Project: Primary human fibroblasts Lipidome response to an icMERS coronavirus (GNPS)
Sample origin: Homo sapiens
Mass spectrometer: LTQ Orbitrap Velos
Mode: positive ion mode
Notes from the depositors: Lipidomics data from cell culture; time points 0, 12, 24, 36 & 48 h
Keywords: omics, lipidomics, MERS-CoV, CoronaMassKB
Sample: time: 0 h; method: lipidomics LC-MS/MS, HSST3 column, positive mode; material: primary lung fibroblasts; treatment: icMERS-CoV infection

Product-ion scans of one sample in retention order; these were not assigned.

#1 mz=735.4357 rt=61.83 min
184.0702:100 185.0391:7 322.0677:22 361.4332:38 379.4029:93 593.6558:7 716.6948:9 717.9320:26 718.5552:29

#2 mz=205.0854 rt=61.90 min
69.0309:7 107.1467:6 109.0538:12 117.1104:14 121.1157:22 125.0964:9 131.0663:8 135.1415:40 137.0633:6 143.1225:6 145.1487:11 149.0747:100 159.1746:7 163.1615:18 163.9565:27 177.0928:34 187.1591:48

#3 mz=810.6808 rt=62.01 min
146.9812:31 184.0725:100 605.5460:11 626.5810:7 627.5894:39 751.5862:19

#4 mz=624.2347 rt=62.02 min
149.0443:55 167.0549:16 207.0313:7 221.0835:100 225.0420:92 239.0940:65 281.0502:25 295.1020:39 299.0607:41 313.1127:7 355.0685:10 359.0275:5 369.1206:11

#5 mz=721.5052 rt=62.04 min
184.0330:100 185.0258:7 365.3585:83 366.4040:24 579.7028:6 580.7203:12 591.5522:13 592.5628:7 660.9086:4 702.9169:20 703.7676:25 704.6243:13

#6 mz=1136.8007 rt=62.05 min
312.3356:12 401.2816:18 486.4248:12 526.4711:18 561.4925:13 609.6417:12 689.8531:12 880.7838:14 895.8893:18 902.9108:12 912.6101:14 974.9930:11 1066.8275:12 1075.1299:18 1077.2458:51 1093.2927:12 1118.9730:100 1120.2048:19

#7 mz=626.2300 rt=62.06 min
149.0444:72 167.0550:21 221.0836:100 222.0843:29 223.0800:41 225.0421:95 226.0425:27 227.0382:42 239.0941:70 240.0945:20 241.0906:32 281.0505:19 295.1022:34 296.1031:16 297.1000:31 299.0606:30 300.0612:17 301.0581:27

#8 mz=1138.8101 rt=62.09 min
512.3770:11 540.3667:14 542.3751:11 558.5453:9 562.3538:11 626.4294:10 717.5546:10 749.5430:8 825.2847:8 988.2214:12 1036.2006:8 1065.0527:10 1077.1162:19 1078.7915:13 1079.4167:8 1116.9839:12 1121.0492:100 1130.3258:16

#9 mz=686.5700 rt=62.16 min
149.0443:45 221.0833:49 223.0785:17 225.0421:42 239.0940:35 299.0608:21 341.0164:41 342.0170:26 343.0148:51 355.0684:72 356.0692:45 357.0664:85 359.0272:95 360.0278:50 361.0247:96 429.0873:47 430.0875:34 431.0855:100

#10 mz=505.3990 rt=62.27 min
109.1077:4 151.1828:9 193.1639:6 235.2590:5 281.2739:6 295.2797:4 338.4170:5 339.4023:10 403.4912:6 417.2202:5 421.5092:6 445.4836:8 463.5429:5 469.6683:12 473.5650:5 486.6926:7 487.5853:100 488.4993:11

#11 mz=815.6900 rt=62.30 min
184.0684:100 185.0677:25 186.0614:8 797.7776:33

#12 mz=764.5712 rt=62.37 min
184.0728:100 185.0762:24 186.0771:10

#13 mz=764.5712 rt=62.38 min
184.0922:100 184.9996:27 186.0053:9 378.4214:7 465.5413:4 467.4687:34 491.5570:65 575.6600:25 578.6737:7 579.6494:32 623.6538:32 706.3585:6 729.7848:13 745.9203:8 746.8451:30 747.8398:18

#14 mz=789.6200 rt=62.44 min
184.0466:100 185.0462:15 771.7823:12

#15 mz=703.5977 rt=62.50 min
184.0244:65 340.3308:10 351.4313:5 364.2689:30 365.3002:27 643.7460:6 644.7067:4 645.6986:8 647.5370:18 667.8374:11 671.9091:9 684.7606:19 685.7067:100 686.7876:22

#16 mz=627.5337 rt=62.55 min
262.2782:32 264.3118:23 269.2414:16 270.2413:10 287.2550:11 288.2497:6 341.3489:100 342.3441:91 343.2684:8 344.2986:4 598.7165:12 610.7023:92

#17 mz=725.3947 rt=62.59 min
333.3196:25 340.0039:24 351.3524:100 707.0759:8 708.3427:59

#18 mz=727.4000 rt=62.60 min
340.0639:18 341.0944:8 342.0476:16 351.3997:97 352.4105:52 596.9816:5 669.8110:6 708.8445:12 709.7715:60 710.5039:100

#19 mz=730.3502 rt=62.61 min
339.3263:22 392.3234:100 711.8810:6 712.7273:20

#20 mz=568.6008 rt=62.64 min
267.2937:30 268.2792:34 296.3652:15 300.3600:100 549.7407:17 550.7177:61 551.6913:20

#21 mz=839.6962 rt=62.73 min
184.0228:100 468.5307:10 469.5543:15 654.6166:14 698.6909:4 762.6549:5 779.7150:13 780.7972:34 792.7397:9 821.7869:43

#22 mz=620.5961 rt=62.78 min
265.2976:6 352.3947:4 364.4123:4 562.6091:4 584.8500:5 588.7230:5 602.6622:100 603.6072:9

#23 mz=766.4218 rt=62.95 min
184.0320:12 264.2550:37 378.3733:6 406.4207:5 467.5197:5 493.5028:6 586.6678:100 588.7547:12 603.7200:5 604.6672:27 625.6229:80 641.7191:5 642.7391:11 707.4647:28 723.6624:22 747.8842:8 748.7468:25 749.7098:33

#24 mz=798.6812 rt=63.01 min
184.0667:72 309.2990:44 340.2986:4 459.4544:41 525.4772:5 613.7932:5 615.6661:5 618.7441:11 657.7073:59 738.8021:8 739.6384:100 755.7450:16 780.1295:5 780.7954:66 781.8008:6

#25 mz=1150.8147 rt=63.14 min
501.4316:21 524.4838:22 540.6097:13 548.4633:100 556.3212:12 574.4171:31 604.3594:13 669.5326:15 797.4460:13 845.1060:12 866.9342:12 901.0795:13 928.9908:14 1056.5355:13 1090.9050:28 1119.1542:13 1125.2502:14 1133.1289:78

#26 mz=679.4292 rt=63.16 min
109.1007:5 184.0713:15 244.2862:5 249.2194:8 262.2498:7 263.2380:7 266.2472:11 267.2532:8 280.2629:30 281.2661:16 348.8593:5 455.1796:11 511.2410:100 566.3458:7 567.3611:9 597.8770:5 605.3749:8 623.4065:7

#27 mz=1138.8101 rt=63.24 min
512.4702:10 528.0294:11 764.3912:11 781.9692:9 802.5975:11 921.1069:9 923.2747:12 944.8529:9 953.3424:13 981.3196:12 1065.1235:10 1079.0752:24 1085.3086:12 1093.2118:9 1103.2601:18 1107.2388:24 1121.2174:100 1122.2488:14

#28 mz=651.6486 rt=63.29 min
261.3059:8 363.3323:5 405.3203:9 591.6074:6 593.0760:6 593.7014:100 595.6269:5 616.6896:5 632.6539:18 633.7476:59 634.6902:86

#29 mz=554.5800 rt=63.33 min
173.0972:13 201.1166:48 219.1545:4 255.2361:35 283.3411:4 309.3057:13 479.5865:11 499.4762:5 501.6859:9 535.7148:8 536.7117:27 537.6262:100

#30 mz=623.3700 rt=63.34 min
511.2697:5 567.4221:23 581.5709:6 604.7568:52 605.7457:100 606.7148:5

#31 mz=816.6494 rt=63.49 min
183.9879:100 184.9910:18 758.6791:4 799.7839:16

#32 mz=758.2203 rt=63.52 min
149.0445:61 167.0551:18 184.0728:36 221.0837:36 225.0423:31 239.0942:22 281.0506:58 285.0090:14 299.0611:100 326.9647:5 341.0170:36 344.9754:18 355.0690:42 359.0278:70 415.0356:53 429.0878:17 475.0022:7 503.1059:4

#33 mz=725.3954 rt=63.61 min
333.3609:26 340.0124:23 351.3549:100 364.2369:9 627.6761:4 666.6014:8 669.6383:8 706.8777:19 708.2291:75

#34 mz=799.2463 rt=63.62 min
184.0972:86 185.1974:8 547.5051:9 548.5698:5 616.5537:5 638.8629:6 658.6757:8 659.7404:100 676.8207:8 677.6185:9 739.7885:14 740.6190:30 741.6444:66 756.7686:6 757.7399:33 781.8624:41 782.8846:34 784.0186:7

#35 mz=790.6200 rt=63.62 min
184.0979:100 185.0536:14 605.6576:32 649.7679:6 666.7533:7 747.6879:4 772.8290:7

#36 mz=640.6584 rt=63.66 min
440.5393:9 468.5660:4 482.5901:6 510.6594:11 524.6767:12 538.6595:12 552.7202:12 566.7102:12 580.7490:10 594.7574:6 604.7512:4 622.0452:5 622.8030:100 623.6913:5

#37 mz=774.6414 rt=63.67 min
184.0197:100 633.6459:47 731.6019:6 756.8329:9

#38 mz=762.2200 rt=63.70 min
149.0443:8 184.0726:100 185.0762:10 281.0500:5 283.0474:6 299.0609:7 300.0610:6 301.0578:10 357.0662:6 361.0248:7 417.0330:7

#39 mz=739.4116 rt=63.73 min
340.0493:16 347.4067:32 365.4153:100 608.7993:13 721.0785:14 721.8394:22 722.4696:53

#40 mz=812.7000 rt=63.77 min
184.0587:24 208.0347:5 627.6815:34 629.6798:6 632.7784:21 650.8548:5 671.7655:5 714.7048:7 725.6693:8 752.7992:9 753.6799:58 756.6381:5 794.7753:100

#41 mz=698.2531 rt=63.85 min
149.0444:64 167.0550:19 207.0313:6 221.0836:100 225.0422:89 239.0941:66 281.0504:32 295.1023:45 299.0609:53 313.1130:8 355.0688:12 369.1208:20

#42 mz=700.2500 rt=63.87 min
149.0442:77 167.0548:21 221.0834:100 222.0837:25 223.0797:28 225.0419:86 226.0420:23 227.0380:27 239.0938:62 240.0944:19 241.0905:21 281.0500:22 295.1019:31 296.1026:15 297.0995:20 299.0605:41 300.0610:17 301.0577:27

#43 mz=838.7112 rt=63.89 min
146.9812:13 184.0726:100 655.5439:5 655.6276:8 773.5391:5 779.6222:5

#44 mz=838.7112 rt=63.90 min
184.0952:13 653.6713:32 655.7726:10 697.7308:10 761.6837:11 778.8253:6 779.7292:100 791.6498:23 820.8669:18 821.9136:4

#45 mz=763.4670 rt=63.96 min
95.0852:7 97.1008:4 102.1274:5 109.1008:4 184.0725:100 185.0762:21 186.0768:9 322.0131:8 640.5966:11

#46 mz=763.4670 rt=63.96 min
184.1076:100 185.0712:22 186.1583:7 322.0793:50 323.1668:13 378.4151:7 390.4765:92 407.4652:84 507.0984:5 508.0659:5 509.2623:5 579.7891:23 623.6062:29 640.7570:71 705.7913:6 745.9329:32 746.9460:62 747.5990:88

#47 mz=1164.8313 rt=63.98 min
537.5374:12 538.4735:15 540.4929:22 562.7560:12 759.4303:15 780.5721:16 816.7382:12 895.2781:16 903.2292:12 967.0681:17 983.2252:16 1025.1277:18 1089.0032:18 1091.2336:15 1105.2003:19 1121.0548:24 1146.3688:16 1147.1455:100

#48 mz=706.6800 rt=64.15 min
184.0728:100 327.0775:16 328.0807:10 453.2178:27 454.2210:38 579.3574:17 580.3616:54

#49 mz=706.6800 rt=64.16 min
184.0258:9 453.2482:6 454.2337:6 579.4437:76 580.4286:100 630.6853:6 648.7101:11 688.7476:10 689.6819:8 706.6824:33

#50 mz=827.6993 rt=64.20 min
184.0510:100 686.7451:29 767.8027:4 768.7036:18 771.7631:9 809.8701:46

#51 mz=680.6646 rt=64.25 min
381.4010:17 383.3576:86 407.3509:43 409.4056:23 568.4447:7 575.6000:61 593.6981:37 603.6383:7 604.8339:24 622.6862:53 623.6090:9 624.5228:26 635.6107:6 644.7573:13 645.7283:21 661.8987:23 662.7015:100 663.6745:60

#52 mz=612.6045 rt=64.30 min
264.2987:100 264.9803:5 355.1380:5 357.1214:8 366.4393:6 594.7372:10 595.6909:5

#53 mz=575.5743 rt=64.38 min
252.2967:30 253.2425:15 267.2550:11 281.2912:11 295.2867:12 309.3054:16 323.3456:16 337.3542:14 351.3979:15 365.3980:15 379.4121:12 393.4601:14 407.4221:17 421.4851:11 435.5285:13 491.5660:12 519.6130:11 557.6679:100

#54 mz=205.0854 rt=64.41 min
109.1393:15 121.0769:4 131.0286:7 135.1262:21 149.1461:100 161.1432:10 163.1862:14 164.0202:40 177.1062:12 187.2412:46

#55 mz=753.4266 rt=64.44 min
340.0051:22 361.3762:37 379.3996:100 697.6371:4 735.7849:16 736.4873:42

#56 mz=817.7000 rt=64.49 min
184.0313:100 184.9993:30 186.0364:10 799.8109:35

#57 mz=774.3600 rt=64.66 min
184.0448:100 184.8237:8 632.7524:6 633.7267:30 731.7008:7 755.8525:16 756.8464:19 757.8430:4

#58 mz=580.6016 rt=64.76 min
167.0703:4 313.3422:5 454.2614:5 506.7090:5 527.6050:13 545.6469:100 561.6583:5 562.6647:31 563.6389:42

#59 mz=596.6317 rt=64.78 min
267.2841:11 268.2516:18 272.2932:18 296.3053:20 300.3477:34 324.3756:22 328.3820:52 356.4199:45 577.7690:25 578.7592:100 579.6893:32

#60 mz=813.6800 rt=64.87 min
184.0037:100 628.7146:5 754.6736:8 795.7749:36

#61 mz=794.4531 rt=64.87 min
184.0727:41 252.2679:11 264.2679:100 282.2782:11 616.6365:5

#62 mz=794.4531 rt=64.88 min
184.0205:8 264.2224:44 602.7632:5 614.6899:100 616.7267:17 632.7293:26 653.6222:16 670.6854:16 735.6976:8 776.8358:6

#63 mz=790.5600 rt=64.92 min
184.0188:100 184.9950:15 605.6512:90 649.7249:8 747.5948:5 771.8348:8 772.8243:12

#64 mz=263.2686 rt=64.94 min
132.1378:100

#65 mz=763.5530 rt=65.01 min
184.0748:100 185.0341:17 415.4471:6 433.4796:17 493.5936:54 521.4795:5 578.6619:25 703.7743:5 731.8630:10 744.8563:12 745.8114:22 746.7180:7

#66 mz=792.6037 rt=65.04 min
184.0457:30 493.4534:8 535.5176:11 536.5245:7 560.7334:11 605.6906:13 606.7690:13 607.6423:71 612.7688:12 651.6117:100 668.8344:23 705.6449:8 733.6382:9 749.6279:8 762.6769:9 773.9799:8 774.8215:42 775.8005:13

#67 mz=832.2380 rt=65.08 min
149.0444:32 167.0550:10 184.0728:16 221.0835:37 225.0421:19 239.0940:24 281.0504:29 285.0089:23 299.0609:48 341.0168:15 344.9753:10 355.0688:100 359.0276:26 400.9837:9 415.0354:24 418.9943:6 429.0874:7

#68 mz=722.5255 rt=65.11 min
109.1014:5 121.0644:5 123.1157:4 133.0855:14 165.0895:4 184.0726:100 185.0762:19 186.0766:6 247.2036:10 259.1315:6 291.2314:6 454.2169:6 455.2215:5 469.2346:4 595.3821:9 722.5347:42

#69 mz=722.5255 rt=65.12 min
184.0089:12 454.4008:5 581.4709:16 594.5421:10 595.5237:22 596.5425:7 661.6700:6 662.7034:14 663.5753:11 664.7576:14 666.7048:5 677.6572:6 686.7206:5 687.7468:37 690.7468:6 703.8182:27 704.7659:48 705.6345:100

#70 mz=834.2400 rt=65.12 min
149.0445:100 167.0551:27 184.0728:47 221.0836:63 225.0422:46 239.0941:41 281.0504:47 285.0089:72 286.0091:25 287.0061:27 299.0610:74 300.0612:30 301.0583:32 355.0690:54 356.0696:24 357.0665:32 359.0275:33 361.0252:23

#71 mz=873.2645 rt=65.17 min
106.8950:5 146.9815:12 184.0727:100 184.9973:4 185.0788:6 200.9560:4 219.9443:5 246.0887:8 274.9654:5 438.2357:4 597.2002:5 689.5787:5 854.8127:5

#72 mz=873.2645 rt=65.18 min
184.1468:12 548.6863:7 599.6318:15 687.7124:11 741.6461:9 782.8801:7 785.1003:7 785.8511:9 800.0131:15 813.0565:16 813.7745:100 814.7559:65 815.8279:8 817.8612:7 837.1562:18 840.9553:11 854.9963:94 855.9525:60

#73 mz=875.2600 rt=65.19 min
184.0788:31 283.3362:10 550.4344:9 689.6943:18 690.8326:26 733.7112:100 734.8274:46 800.1642:9 801.0034:9 814.9219:8 815.8196:51 816.8063:41 829.9941:10 831.6442:89 832.7136:74 839.9600:21 856.9736:57 857.8571:67

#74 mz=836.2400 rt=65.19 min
149.0443:53 184.0727:100 221.0833:40 223.0796:21 239.0935:30 281.0503:22 299.0607:38 300.0611:21 301.0579:37 355.0684:61 356.0691:53 357.0664:93 358.0666:36 359.0623:25 361.0249:26 652.5966:91 653.6045:23 776.5918:32
